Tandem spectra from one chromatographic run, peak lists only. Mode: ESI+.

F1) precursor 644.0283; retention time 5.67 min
160.0394 209
166.1375 207
221.0812 238
261.1117 207
269.0274 216
305.9781 591
375.0546 209
494.7554 250
532.9955 211
556.4777 317
564.4109 231
600.8860 202
640.3584 204
642.2428 999

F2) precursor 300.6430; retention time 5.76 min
82.0767 331
86.0989 308
104.1117 771
163.0158 292
164.9995 440
169.0162 302
184.0757 957
186.8565 296
199.0413 315
209.9372 312
227.0649 376
240.0976 999
251.9832 331
254.1860 334

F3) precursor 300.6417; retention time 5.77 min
104.1085 331
116.9717 354
147.1163 313
176.9978 368
177.0380 341
184.0705 999
185.0783 336
193.0019 525
215.0221 382
229.2167 474
237.9936 525
255.1075 354
265.9695 327
299.1385 378

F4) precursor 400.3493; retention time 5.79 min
115.9630 234
116.9691 338
189.0833 352
210.9176 253
212.9137 220
248.9053 202
253.9138 295
326.8000 220
335.1664 291
341.2700 577
353.8323 333
359.8283 305
361.0317 281
378.0039 999

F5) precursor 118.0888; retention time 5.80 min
116.9761 170
117.9594 121
118.0872 999

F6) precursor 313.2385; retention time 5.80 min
104.1105 221
160.0466 201
165.0984 266
167.1399 157
255.8228 145
261.2132 179
313.2361 999

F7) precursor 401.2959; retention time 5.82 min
115.0709 359
117.9605 999
243.0628 755
247.9404 273
257.0934 503
258.9752 985
335.8210 532
358.1765 359
368.0007 590
373.9174 417
383.3130 374
387.0229 381
387.9080 726
389.9959 590

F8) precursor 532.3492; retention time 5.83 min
184.0737 999
235.0925 122
281.0915 158
422.2198 153
472.2530 128
480.8729 135
506.7351 139
508.6826 131
512.3937 153
517.3427 122
530.3071 215
530.3487 133
530.4288 185
532.3434 846

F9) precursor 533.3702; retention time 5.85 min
104.1118 432
184.0753 328
185.0155 267
267.1626 224
279.1089 193
325.2648 211
435.4897 159
472.2466 172
472.4572 251
484.7942 184
507.7090 159
530.3246 254
531.3257 282
533.3689 999

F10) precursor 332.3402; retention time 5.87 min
145.0536 544
204.0999 387
240.2699 999
273.2466 644
295.1906 450
309.9538 194
310.8423 377
330.3311 319

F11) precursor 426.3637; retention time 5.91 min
136.1150 55
156.0884 91
159.1239 52
180.9638 64
209.9744 52
233.1516 66
242.9963 98
262.9204 88
305.2252 96
387.1192 81
393.7039 97
397.7135 73
420.7461 73
426.3607 999

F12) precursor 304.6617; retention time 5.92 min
86.1015 999
91.0589 838
158.0420 728
162.9057 737
169.1061 533
198.8726 550
217.8856 686
228.8990 474
243.8875 525
250.0835 626
261.8963 584
279.9025 610
285.2702 677
299.0096 474

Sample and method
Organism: Homo sapiens
Acquired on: maXis
Preparation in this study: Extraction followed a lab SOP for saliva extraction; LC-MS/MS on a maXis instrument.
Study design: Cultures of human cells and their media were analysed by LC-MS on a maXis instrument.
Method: maXis
Material: cell culture
Dataset: Human cell cultures
